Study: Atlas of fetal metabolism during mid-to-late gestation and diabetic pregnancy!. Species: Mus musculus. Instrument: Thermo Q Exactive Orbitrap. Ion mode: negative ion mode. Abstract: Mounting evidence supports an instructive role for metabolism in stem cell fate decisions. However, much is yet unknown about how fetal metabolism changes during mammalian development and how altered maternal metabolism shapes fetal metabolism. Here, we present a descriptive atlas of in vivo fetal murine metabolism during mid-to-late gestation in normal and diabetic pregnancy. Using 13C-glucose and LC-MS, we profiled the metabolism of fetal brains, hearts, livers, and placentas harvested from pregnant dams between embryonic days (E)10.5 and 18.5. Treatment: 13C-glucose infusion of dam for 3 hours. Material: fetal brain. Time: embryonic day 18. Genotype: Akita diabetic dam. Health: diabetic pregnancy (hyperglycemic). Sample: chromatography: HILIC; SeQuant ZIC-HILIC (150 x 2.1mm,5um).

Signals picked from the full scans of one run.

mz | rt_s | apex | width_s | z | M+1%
609.785 | 1089 | 3.4e4 | 31 | - | -
556.801 | 1089 | 3.3e4 | 31 | - | -
439.859 | 1089 | 3.0e4 | 24 | - | -
674.768 | 1089 | 2.6e4 | 24 | - | -
396.858 | 1089 | 1.7e4 | 24 | - | -
193.106 | 1089 | 1.4e4 | 507 | - | -
544.825 | 1089 | 1.3e4 | 20 | - | -
546.820 | 1092 | 2.2e5 | 31 | - | -
484.847 | 1092 | 1.1e5 | 34 | - | -
100.973 | 1092 | 1.1e5 | 20 | - | -
100.994 | 1092 | 1.0e5 | 17 | - | -
538.816 | 1092 | 5.3e4 | 24 | - | -
558.812 | 1092 | 4.6e4 | 24 | - | -
505.830 | 1092 | 4.5e4 | 27 | - | -
100.956 | 1092 | 3.9e4 | 34 | - | -
472.846 | 1092 | 3.6e4 | 27 | - | -
644.781 | 1092 | 3.3e4 | 27 | - | -
611.794 | 1092 | 2.7e4 | 24 | - | -
576.797 | 1092 | 2.7e4 | 27 | - | -
621.790 | 1092 | 2.7e4 | 17 | - | -
591.798 | 1092 | 2.6e4 | 20 | - | -
694.758 | 1092 | 2.4e4 | 24 | - | -
182.897 | 1092 | 2.4e4 | 14 | - | -
735.743 | 1092 | 2.1e4 | 20 | - | -
184.951 | 1092 | 2.1e4 | 103 | - | -
103.013 | 1092 | 1.8e4 | 554 | - | -
449.857 | 1092 | 1.7e4 | 20 | - | -
588.788 | 1092 | 1.5e4 | 17 | - | -
685.768 | 1096 | 2.0e5 | 24 | 1 | 11
654.782 | 1096 | 1.4e5 | 24 | - | -
791.733 | 1096 | 1.1e5 | 24 | - | -
314.897 | 1096 | 9.7e4 | 27 | - | -
844.715 | 1096 | 9.7e4 | 17 | - | -
401.367 | 1096 | 9.5e4 | 31 | - | -
526.824 | 1096 | 8.5e4 | 24 | - | -
453.846 | 1096 | 8.5e4 | 31 | - | -
877.700 | 1096 | 7.7e4 | 20 | - | -
368.381 | 1096 | 7.2e4 | 31 | 2 | 63
182.937 | 1096 | 6.9e4 | 27 | - | -
696.769 | 1096 | 6.4e4 | 24 | - | -
182.954 | 1096 | 6.3e4 | 89 | - | -
760.745 | 1096 | 6.0e4 | 24 | - | -
601.799 | 1096 | 5.9e4 | 27 | - | -
767.408 | 1096 | 5.6e4 | 17 | - | -
719.257 | 1096 | 4.7e4 | 20 | 2 | 92
838.050 | 1096 | 4.6e4 | 17 | - | -
749.755 | 1096 | 4.6e4 | 24 | - | -
652.785 | 1096 | 4.6e4 | 27 | - | -
983.665 | 1096 | 4.3e4 | 17 | - | -
686.270 | 1096 | 4.3e4 | 17 | 2 | 53
100.970 | 1096 | 3.9e4 | 27 | - | -
580.307 | 1096 | 3.7e4 | 24 | 2 | 94
643.791 | 1096 | 3.6e4 | 24 | - | -
813.727 | 1096 | 3.6e4 | 20 | - | -
855.719 | 1096 | 3.4e4 | 20 | - | -
950.681 | 1096 | 3.1e4 | 17 | - | -
101.979 | 1096 | 2.8e4 | 41 | - | -
664.775 | 1096 | 2.7e4 | 24 | - | -
970.674 | 1096 | 2.3e4 | 17 | - | -
91.637 | 1096 | 2.2e4 | 17 | - | -
727.752 | 1096 | 2.1e4 | 24 | - | -
106.039 | 1096 | 1.9e4 | 38 | - | -
919.689 | 1096 | 1.8e4 | 17 | - | -
641.771 | 1096 | 1.7e4 | 24 | - | -
228.967 | 1096 | 1.5e4 | 31 | - | -
109.039 | 1096 | 1.4e4 | 58 | - | -
200.001 | 1096 | 1.4e4 | 62 | - | -
632.787 | 1099 | 1.7e5 | 24 | 1 | 16
771.737 | 1099 | 1.6e5 | 20 | 1 | 21
738.751 | 1099 | 1.5e5 | 24 | 1 | 31
134.983 | 1099 | 1.2e5 | 76 | - | -
908.699 | 1099 | 1.0e5 | 24 | - | -
268.922 | 1099 | 9.1e4 | 34 | - | -
707.763 | 1099 | 8.5e4 | 24 | - | -
122.950 | 1099 | 7.8e4 | 24 | - | -
378.883 | 1099 | 7.6e4 | 34 | - | -
754.076 | 1099 | 7.4e4 | 20 | - | -
683.434 | 1099 | 6.8e4 | 20 | - | -
100.980 | 1099 | 6.8e4 | 27 | - | -
789.398 | 1099 | 6.6e4 | 17 | - | -
802.734 | 1099 | 6.5e4 | 24 | - | -
897.698 | 1099 | 6.2e4 | 20 | - | -
732.086 | 1099 | 6.0e4 | 17 | - | -
666.275 | 1099 | 5.8e4 | 24 | 2 | 60
866.709 | 1099 | 5.0e4 | 20 | - | -
873.371 | 1099 | 4.9e4 | 14 | - | -
613.293 | 1099 | 4.7e4 | 24 | 2 | 110
124.000 | 1099 | 4.6e4 | 27 | - | -
560.312 | 1099 | 4.5e4 | 24 | 2 | 54
178.973 | 1099 | 4.5e4 | 48 | - | -
860.040 | 1099 | 4.3e4 | 17 | - | -
356.901 | 1099 | 4.2e4 | 31 | - | -
143.030 | 1099 | 3.7e4 | 31 | - | -
655.283 | 1099 | 3.5e4 | 17 | - | -
772.240 | 1099 | 3.2e4 | 17 | 2 | 104
739.254 | 1099 | 2.5e4 | 17 | - | -
293.918 | 1099 | 2.5e4 | 31 | - | -
131.966 | 1099 | 2.4e4 | 17 | - | -
864.708 | 1099 | 2.3e4 | 17 | - | -
782.069 | 1099 | 2.1e4 | 14 | - | -
789.731 | 1099 | 2.0e4 | 17 | - | -
359.889 | 1099 | 1.9e4 | 24 | - | -
96.986 | 1102 | 2.1e5 | 24 | - | -
145.981 | 1102 | 1.9e5 | 24 | - | -
200.955 | 1102 | 1.4e5 | 72 | - | -
100.000 | 1102 | 1.4e5 | 31 | - | -
277.923 | 1102 | 1.1e5 | 34 | - | -
348.385 | 1102 | 7.5e4 | 31 | 2 | 62
237.930 | 1102 | 6.9e4 | 27 | - | -
246.940 | 1102 | 5.6e4 | 24 | - | -
147.961 | 1102 | 4.9e4 | 24 | - | -
82.973 | 1102 | 4.7e4 | 20 | - | -
343.894 | 1102 | 4.3e4 | 34 | - | -
187.953 | 1102 | 4.3e4 | 31 | - | -
165.971 | 1102 | 4.2e4 | 21 | - | -
253.925 | 1102 | 3.9e4 | 21 | - | -
590.810 | 1102 | 3.2e4 | 24 | - | -
81.989 | 1102 | 3.2e4 | 38 | - | -
758.745 | 1102 | 3.1e4 | 24 | - | -
84.989 | 1102 | 3.1e4 | 34 | - | -
295.403 | 1102 | 3.0e4 | 27 | - | -
825.220 | 1102 | 2.7e4 | 20 | - | -
164.976 | 1102 | 2.5e4 | 21 | - | -
204.968 | 1102 | 2.4e4 | 17 | - | -
190.953 | 1102 | 2.1e4 | 17 | - | -
757.743 | 1102 | 2.0e4 | 20 | - | -
182.987 | 1105 | 9.9e4 | 38 | - | -
100.987 | 1105 | 8.6e4 | 31 | - | -
673.760 | 1105 | 7.9e4 | 14 | - | -
693.756 | 1105 | 6.6e4 | 14 | - | -
100.996 | 1105 | 5.9e4 | 44 | - | -
160.963 | 1105 | 5.8e4 | 38 | - | -
640.774 | 1105 | 5.6e4 | 14 | - | -
832.705 | 1105 | 4.8e4 | 14 | - | -
101.011 | 1105 | 4.5e4 | 14 | - | -
799.720 | 1105 | 4.3e4 | 21 | 1 | 44
100.977 | 1105 | 4.3e4 | 17 | - | -
662.768 | 1105 | 4.2e4 | 27 | - | -
852.708 | 1105 | 3.3e4 | 21 | - | -
715.749 | 1105 | 2.9e4 | 27 | - | -
140.958 | 1105 | 2.8e4 | 17 | - | -
114.999 | 1105 | 2.7e4 | 69 | - | -
99.041 | 1105 | 2.5e4 | 27 | - | -
440.883 | 1105 | 2.4e4 | 34 | - | -
878.699 | 1105 | 2.1e4 | 20 | - | -
100.989 | 1105 | 2.1e4 | 27 | - | -
183.023 | 1105 | 1.9e4 | 21 | - | -
168.971 | 1105 | 1.9e4 | 20 | - | -
822.715 | 1105 | 1.7e4 | 20 | - | -
375.866 | 1109 | 1.7e5 | 14 | - | -
840.692 | 1109 | 1.3e5 | 14 | - | -
620.779 | 1109 | 1.1e5 | 14 | - | -
734.729 | 1109 | 9.6e4 | 14 | - | -
726.742 | 1109 | 8.1e4 | 17 | - | -
567.796 | 1109 | 8.1e4 | 14 | - | -
746.741 | 1109 | 7.1e4 | 24 | - | -
946.656 | 1109 | 6.8e4 | 14 | - | -
587.792 | 1109 | 6.5e4 | 17 | - | -
182.971 | 1109 | 6.5e4 | 390 | - | -
779.724 | 1109 | 6.0e4 | 14 | - | -
122.980 | 1109 | 5.9e4 | 27 | - | -
461.834 | 1109 | 4.0e4 | 14 | - | -
188.965 | 1109 | 2.5e4 | 34 | - | -
184.992 | 1109 | 2.3e4 | 34 | - | -
924.671 | 1109 | 2.3e4 | 31 | - | -
99.004 | 1109 | 1.7e4 | 48 | - | -
355.870 | 1113 | 2.2e5 | 17 | - | -
456.831 | 1113 | 2.0e5 | 14 | - | -
628.766 | 1113 | 1.5e5 | 14 | - | -
522.802 | 1113 | 1.5e5 | 17 | - | -
100.995 | 1113 | 1.2e5 | 31 | - | -
562.794 | 1113 | 7.2e4 | 14 | - | -
500.821 | 1113 | 5.9e4 | 14 | - | -
418.837 | 1113 | 2.3e4 | 14 | - | -
182.995 | 1113 | 1.9e4 | 76 | - | -
144.993 | 1113 | 1.8e4 | 24 | - | -
140.994 | 1113 | 1.8e4 | 24 | - | -
288.893 | 1116 | 1.3e5 | 21 | - | -
246.902 | 1116 | 5.6e4 | 18 | - | -
266.912 | 1116 | 2.6e4 | 24 | - | -
366.841 | 1119 | 2.2e5 | 17 | - | -
178.932 | 1119 | 9.5e4 | 21 | - | -
182.935 | 1119 | 7.7e4 | 86 | - | -
222.922 | 1119 | 7.7e4 | 38 | - | -
187.932 | 1119 | 6.4e4 | 31 | - | -
328.847 | 1119 | 5.4e4 | 14 | - | -
388.849 | 1119 | 3.9e4 | 14 | - | -
282.901 | 1119 | 3.2e4 | 17 | - | -
88.002 | 1119 | 1.4e4 | 14 | - | -
304.867 | 1123 | 2.0e5 | 31 | - | -
464.760 | 1123 | 1.9e5 | 17 | - | -
382.815 | 1123 | 1.7e5 | 17 | - | -
262.876 | 1123 | 8.7e4 | 27 | - | -
100.973 | 1123 | 7.1e4 | 21 | - | -
564.716 | 1123 | 6.9e4 | 17 | - | -
426.804 | 1123 | 6.0e4 | 14 | - | -
586.697 | 1123 | 5.5e4 | 10 | - | -
466.758 | 1123 | 5.3e4 | 10 | - | -
504.752 | 1123 | 4.8e4 | 14 | - | -
216.929 | 1123 | 4.7e4 | 38 | - | -
